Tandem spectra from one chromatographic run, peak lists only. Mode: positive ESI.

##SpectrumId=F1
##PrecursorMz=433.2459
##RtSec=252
MZ           Intensity
=========================
89.064       11
97.105       23
125.097      22
126.103      9
189.110      21
227.127      92
228.124      10
245.139      85
246.148      15
393.915      12
397.228      17
415.231      100
416.236      25
417.246      13

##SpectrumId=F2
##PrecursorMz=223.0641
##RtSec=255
MZ           Intensity
=========================
155.973      9
159.970      15
174.006      16
178.116      8
198.994      10
203.097      11
207.026      18
207.116      15
209.019      15
209.059      10
223.062      100

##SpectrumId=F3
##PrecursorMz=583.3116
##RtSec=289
MZ           Intensity
=========================
124.082      8
189.993      8
201.105      8
227.040      9
227.923      9
238.954      10
263.157      10
327.930      8
409.212      9
423.191      11
525.070      8
558.021      8
581.280      9
583.311      100

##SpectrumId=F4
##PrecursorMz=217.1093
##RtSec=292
MZ           Intensity
=========================
83.087       91
128.021      79
174.947      67
182.024      79
194.013      100
194.971      73

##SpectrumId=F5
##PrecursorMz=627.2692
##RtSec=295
MZ           Intensity
=========================
156.090      10
213.112      9
227.128      15
245.073      9
263.080      8
265.944      11
373.960      8
457.176      13
457.993      8
542.014      10
617.080      8
624.036      100
625.031      20
627.270      45

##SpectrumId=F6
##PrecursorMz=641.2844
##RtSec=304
MZ           Intensity
=========================
189.118      9
209.053      9
227.123      22
301.110      12
324.093      11
367.243      9
425.179      11
437.196      13
442.544      10
453.184      21
455.190      10
624.344      15
639.318      10
641.287      100

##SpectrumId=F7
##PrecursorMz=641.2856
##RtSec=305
MZ           Intensity
=========================
227.056      22
227.125      15
241.148      13
245.073      37
246.069      14
263.076      37
386.193      11
415.170      12
415.220      11
453.185      28
471.197      33
472.193      21
639.338      13
641.285      100

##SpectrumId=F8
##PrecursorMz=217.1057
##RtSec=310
MZ           Intensity
=========================
176.983      6
181.003      6
187.115      12
192.846      6
194.984      6
201.960      11
217.106      100

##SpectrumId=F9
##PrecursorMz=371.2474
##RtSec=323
MZ           Intensity
=========================
180.072      42
189.113      39
209.101      42
224.959      49
227.127      68
242.980      38
313.184      40
348.009      82
349.004      56
357.003      47
364.879      42
369.199      55
369.359      47
371.246      100

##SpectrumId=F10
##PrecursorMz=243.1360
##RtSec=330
MZ           Intensity
=========================
80.948       6
120.982      5
133.067      6
199.076      13
201.040      7
203.019      5
220.988      10
237.024      5
243.136      100

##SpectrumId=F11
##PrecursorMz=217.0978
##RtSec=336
MZ           Intensity
=========================
82.935       74
112.993      60
128.996      100
192.034      66
194.946      46
199.123      86

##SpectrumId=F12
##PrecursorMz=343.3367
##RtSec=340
MZ           Intensity
=========================
118.996      12
167.069      9
171.105      10
193.162      15
205.035      12
269.153      10
282.280      100
284.139      8
300.013      9
309.163      9
326.305      24
330.662      10
341.229      20
341.257      16

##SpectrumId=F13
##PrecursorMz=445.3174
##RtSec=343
MZ           Intensity
=========================
220.975      11
240.983      11
277.005      11
282.285      11
355.712      13
401.179      13
411.243      12
419.181      33
419.511      14
420.188      11
437.195      21
442.194      16
443.276      11
445.314      100

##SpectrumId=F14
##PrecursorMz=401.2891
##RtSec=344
MZ           Intensity
=========================
227.145      7
245.940      8
246.119      8
257.168      7
267.215      10
282.248      6
282.278      17
291.195      7
292.997      8
299.159      7
309.127      7
365.328      9
399.301      12
401.286      100

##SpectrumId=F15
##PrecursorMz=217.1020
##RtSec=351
MZ           Intensity
=========================
106.035      7
156.891      11
162.111      8
173.065      8
174.102      7
181.090      8
182.108      11
183.028      10
186.110      9
211.009      7
217.103      100

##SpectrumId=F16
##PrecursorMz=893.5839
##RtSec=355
MZ           Intensity
=========================
246.046      4
257.210      6
332.026      8
347.067      5
379.018      5
558.991      6
565.369      5
575.510      5
617.214      5
687.103      6
873.628      5
889.605      5
890.519      5
893.578      100

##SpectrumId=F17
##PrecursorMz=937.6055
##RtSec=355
MZ           Intensity
=========================
133.060      6
211.094      9
239.033      5
327.060      6
353.014      6
365.177      6
457.158      7
522.061      6
544.815      6
550.204      7
599.309      6
627.484      6
823.253      7
937.609      100

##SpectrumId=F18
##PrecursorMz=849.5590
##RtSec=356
MZ           Intensity
=========================
223.152      6
244.157      7
297.105      7
330.015      7
470.264      8
526.180      7
532.929      7
543.844      6
557.159      8
680.547      7
702.551      7
735.456      9
736.452      10
849.553      100

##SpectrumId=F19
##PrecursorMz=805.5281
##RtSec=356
MZ           Intensity
=========================
308.268      6
354.053      6
377.185      6
439.196      6
535.249      6
557.474      8
579.119      7
581.042      9
685.078      6
792.250      6
793.471      6
794.872      6
802.567      6
805.538      100

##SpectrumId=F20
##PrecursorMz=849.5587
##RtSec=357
MZ           Intensity
=========================
136.060      4
438.197      5
480.226      6
517.186      8
537.244      4
569.073      4
594.582      4
608.030      4
644.390      5
718.577      4
817.312      4
817.547      6
846.598      4
849.552      100

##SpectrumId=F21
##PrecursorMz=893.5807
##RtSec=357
MZ           Intensity
=========================
198.904      9
226.985      7
263.062      8
293.199      6
400.067      7
465.310      6
508.309      6
577.299      7
604.710      6
626.158      6
768.170      7
854.034      7
855.460      6
893.580      100

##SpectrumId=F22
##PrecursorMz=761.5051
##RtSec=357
MZ           Intensity
=========================
121.107      9
124.998      8
155.975      11
272.860      9
393.067      9
416.293      12
575.325      8
580.440      11
653.382      10
727.306      11
732.443      9
759.081      9
759.437      10
761.500      100

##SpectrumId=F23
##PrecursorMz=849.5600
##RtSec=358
MZ           Intensity
=========================
125.131      7
224.145      8
278.000      9
320.136      10
355.257      10
385.200      8
397.232      9
449.338      7
492.942      7
563.979      7
585.084      7
683.326      8
847.484      12
849.555      100

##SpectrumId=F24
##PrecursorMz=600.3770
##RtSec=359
MZ           Intensity
=========================
89.056       8
133.085      10
171.104      16
177.118      10
197.095      7
250.163      7
271.017      8
311.113      8
400.147      12
532.700      8
591.692      7
597.361      8
597.605      8
600.376      100

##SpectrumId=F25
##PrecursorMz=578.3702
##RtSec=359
MZ           Intensity
=========================
85.097       10
89.053       9
133.086      21
199.102      10
199.126      9
217.154      15
282.281      12
284.926      11
407.271      8
427.300      8
483.278      11
551.312      10
575.372      16
578.367      100

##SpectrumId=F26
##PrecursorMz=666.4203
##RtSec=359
MZ           Intensity
=========================
133.086      16
199.125      10
227.121      10
265.105      11
353.146      10
353.219      13
443.043      12
463.342      10
553.107      10
645.300      10
663.935      18
664.436      17
664.481      13
666.420      100

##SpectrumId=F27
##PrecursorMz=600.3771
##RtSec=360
MZ           Intensity
=========================
80.058       14
89.060       8
155.101      9
386.167      8
430.227      8
433.193      8
451.209      12
462.197      8
539.248      8
544.597      9
559.238      8
597.384      8
597.886      8
600.379      100

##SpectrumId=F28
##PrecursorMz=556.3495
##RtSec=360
MZ           Intensity
=========================
113.139      10
131.073      7
177.115      8
199.150      8
215.058      7
243.150      13
471.195      11
511.671      8
513.961      10
538.968      8
553.338      13
553.855      7
554.667      8
556.345      100

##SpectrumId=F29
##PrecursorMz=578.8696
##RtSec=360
MZ           Intensity
=========================
89.059       29
146.089      19
169.195      26
177.115      31
188.051      17
221.139      27
276.994      16
288.153      16
380.773      20
441.031      16
480.727      19
576.384      31
577.363      32
578.869      100

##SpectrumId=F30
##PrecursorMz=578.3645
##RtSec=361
MZ           Intensity
=========================
89.057       12
99.118       12
134.092      9
143.005      8
231.142      9
375.195      9
418.681      8
424.348      9
520.208      8
531.807      8
553.330      8
557.777      8
576.384      17
578.363      100

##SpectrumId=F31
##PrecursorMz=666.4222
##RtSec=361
MZ           Intensity
=========================
99.117       8
133.083      13
177.111      16
231.120      8
289.161      9
294.206      10
385.173      8
448.534      9
560.052      8
569.386      10
605.404      10
663.376      8
663.962      13
666.423      100

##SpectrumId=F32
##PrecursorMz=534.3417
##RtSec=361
MZ           Intensity
=========================
111.072      9
177.120      13
210.115      11
250.189      12
251.079      12
265.149      10
337.281      10
390.992      11
409.191      9
454.736      10
484.655      10
531.865      13
532.333      12
534.337      100

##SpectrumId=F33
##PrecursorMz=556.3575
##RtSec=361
MZ           Intensity
=========================
124.078      53
133.082      46
155.102      100
221.149      50
265.166      46
324.264      46
445.696      47
447.699      46
515.131      46
545.862      54
546.195      44
553.835      65
553.879      56
554.342      99

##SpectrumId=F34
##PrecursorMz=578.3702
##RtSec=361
MZ           Intensity
=========================
86.044       10
89.070       8
125.079      8
133.071      8
155.097      10
179.115      13
393.947      8
406.939      8
575.343      14
575.892      8
576.185      9
576.350      8
576.389      11
578.367      100

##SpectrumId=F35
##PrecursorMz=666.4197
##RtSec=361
MZ           Intensity
=========================
89.061       14
133.087      13
168.110      9
177.111      15
184.094      10
227.119      10
272.188      9
506.886      10
558.373      10
663.396      14
663.941      13
664.431      11
664.481      10
666.421      100

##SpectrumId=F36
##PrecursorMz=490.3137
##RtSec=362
MZ           Intensity
=========================
89.064       7
186.132      10
227.134      9
235.145      9
254.143      8
259.158      10
327.848      8
395.733      9
465.188      9
471.945      9
481.730      10
487.303      11
488.168      12
490.307      100

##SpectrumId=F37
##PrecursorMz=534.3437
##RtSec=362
MZ           Intensity
=========================
81.032       6
85.103       7
87.046       7
227.205      9
277.158      7
325.146      7
329.203      7
399.040      6
439.254      8
461.139      12
515.564      7
523.864      8
532.282      8
534.339      100

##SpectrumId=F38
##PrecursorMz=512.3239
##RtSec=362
MZ           Intensity
=========================
80.054       11
89.057       10
112.956      9
133.087      32
177.114      15
203.147      10
239.103      17
276.156      10
283.034      9
424.185      9
507.346      12
508.975      12
509.324      18
512.327      100

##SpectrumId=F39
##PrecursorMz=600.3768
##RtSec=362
MZ           Intensity
=========================
102.069      12
199.131      15
207.050      6
343.101      7
374.119      7
385.660      7
461.288      7
563.379      7
565.355      11
590.400      7
591.895      7
597.903      10
598.392      11
600.379      100

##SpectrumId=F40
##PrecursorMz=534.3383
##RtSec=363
MZ           Intensity
=========================
177.112      11
188.098      6
228.199      4
232.129      4
290.244      5
293.254      4
383.197      5
475.211      4
507.255      5
531.323      6
531.838      8
532.334      7
532.384      5
534.338      100

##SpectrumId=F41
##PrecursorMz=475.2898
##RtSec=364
MZ           Intensity
=========================
89.059       11
133.085      11
147.122      4
166.088      6
173.135      4
177.130      5
227.201      11
385.137      5
463.248      6
464.799      4
472.782      15
473.281      5
473.337      8
475.289      100

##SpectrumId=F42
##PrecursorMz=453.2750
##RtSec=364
MZ           Intensity
=========================
83.091       8
131.070      10
177.115      13
227.199      23
228.224      8
234.087      8
245.074      8
281.025      8
300.053      10
312.079      8
335.253      8
428.395      8
440.913      8
453.275      100

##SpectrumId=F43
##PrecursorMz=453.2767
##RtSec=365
MZ           Intensity
=========================
89.058       9
133.087      16
146.095      6
166.092      7
224.965      6
227.203      31
229.208      7
283.171      5
297.192      5
352.436      5
385.184      5
451.268      7
451.319      6
453.278      100

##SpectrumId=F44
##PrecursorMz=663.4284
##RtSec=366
MZ           Intensity
=========================
124.079      3
133.092      6
203.186      3
223.142      7
358.063      3
360.752      4
376.052      3
431.147      4
540.813      3
599.427      3
600.375      3
655.405      3
661.406      5
663.430      100

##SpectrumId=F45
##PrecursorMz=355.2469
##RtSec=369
MZ           Intensity
=========================
99.988       5
101.042      4
119.083      4
127.142      5
149.918      4
215.010      5
244.958      6
293.104      5
312.116      4
331.272      4
331.305      12
349.324      6
353.281      5
355.247      100

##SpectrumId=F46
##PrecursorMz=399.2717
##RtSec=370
MZ           Intensity
=========================
159.970      3
282.276      9
283.263      3
285.259      4
296.292      3
299.100      4
302.147      4
351.198      3
378.062      5
379.162      3
397.210      7
397.293      10
397.337      7
399.271      100

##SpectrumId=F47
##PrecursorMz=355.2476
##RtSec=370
MZ           Intensity
=========================
104.106      5
116.985      5
191.087      5
197.076      5
210.080      6
223.013      4
226.899      5
275.148      6
288.918      5
313.305      6
353.277      12
355.245      100

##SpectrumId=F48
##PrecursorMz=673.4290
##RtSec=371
MZ           Intensity
=========================
89.058       13
133.089      13
146.092      8
173.096      7
177.116      11
309.193      7
323.234      6
323.743      7
391.143      7
642.474      7
670.393      10
670.946      17
671.180      7
673.424      100

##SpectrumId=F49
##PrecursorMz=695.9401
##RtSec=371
MZ           Intensity
=========================
89.042       8
107.092      7
133.029      9
166.100      7
227.127      9
284.032      7
385.184      12
425.822      8
467.231      8
469.281      9
528.318      7
642.245      8
693.466      36
695.939      100

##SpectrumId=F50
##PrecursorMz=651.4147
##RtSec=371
MZ           Intensity
=========================
97.102       6
177.109      8
199.114      4
232.133      4
241.216      4
320.128      5
439.336      4
482.963      4
594.011      5
640.931      5
648.389      5
648.934      20
649.451      28
651.413      100

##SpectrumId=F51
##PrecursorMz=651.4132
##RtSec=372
MZ           Intensity
=========================
125.133      5
177.110      7
221.139      15
340.208      4
407.327      5
595.524      4
625.823      4
640.411      6
648.067      6
648.410      5
648.924      6
649.176      5
649.451      35
651.413      100

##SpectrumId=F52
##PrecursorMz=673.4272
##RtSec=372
MZ           Intensity
=========================
87.042       6
89.061       6
177.112      11
199.135      6
221.142      6
227.126      9
299.096      6
315.240      5
319.117      5
573.298      6
580.228      5
670.949      13
671.453      35
673.423      100

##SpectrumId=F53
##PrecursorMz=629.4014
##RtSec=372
MZ           Intensity
=========================
89.058       6
221.137      5
273.233      5
287.095      5
523.265      5
607.386      5
615.357      7
626.312      5
626.384      12
626.419      6
626.918      9
627.392      5
627.431      5
629.398      100

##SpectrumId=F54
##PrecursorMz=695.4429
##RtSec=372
MZ           Intensity
=========================
89.050       6
133.081      5
178.118      5
201.125      4
255.078      6
301.089      4
439.261      5
498.973      5
554.274      5
663.927      5
692.960      17
693.409      9
693.464      42
695.439      100

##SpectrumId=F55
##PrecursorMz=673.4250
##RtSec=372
MZ           Intensity
=========================
89.058       6
133.084      6
177.111      9
221.141      5
232.919      3
243.154      5
301.142      2
315.285      3
662.434      5
670.312      3
670.400      4
670.947      7
671.422      5
673.423      100

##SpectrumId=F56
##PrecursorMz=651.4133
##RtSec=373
MZ           Intensity
=========================
89.059       5
102.075      4
133.085      4
199.124      5
199.143      4
309.198      4
549.322      5
637.393      5
640.936      6
648.399      6
648.927      8
649.405      10
649.453      13
651.409      100

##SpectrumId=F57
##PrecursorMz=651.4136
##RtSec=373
MZ           Intensity
=========================
89.058       5
127.149      4
133.081      4
155.098      3
177.115      7
199.126      4
309.190      3
368.109      3
640.915      4
648.398      3
648.871      3
648.926      12
649.444      19
651.413      100

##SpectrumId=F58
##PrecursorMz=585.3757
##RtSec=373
MZ           Intensity
=========================
89.059       13
133.087      15
177.111      6
188.095      3
265.157      6
277.145      4
301.227      3
472.747      4
559.675      4
572.763      3
582.886      7
583.369      6
583.408      4
585.368      100

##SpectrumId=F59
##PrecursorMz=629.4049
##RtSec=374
MZ           Intensity
=========================
87.044       2
89.058       7
133.073      3
177.112      5
199.141      5
265.162      5
327.209      2
331.207      2
376.200      3
424.281      3
618.409      4
626.918      14
627.404      3
629.397      100

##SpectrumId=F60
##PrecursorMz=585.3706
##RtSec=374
MZ           Intensity
=========================
85.100       3
89.059       7
133.086      8
177.113      4
199.124      3
221.141      2
254.142      4
562.238      2
574.379      2
574.882      3
582.367      3
582.871      7
583.404      6
585.372      100
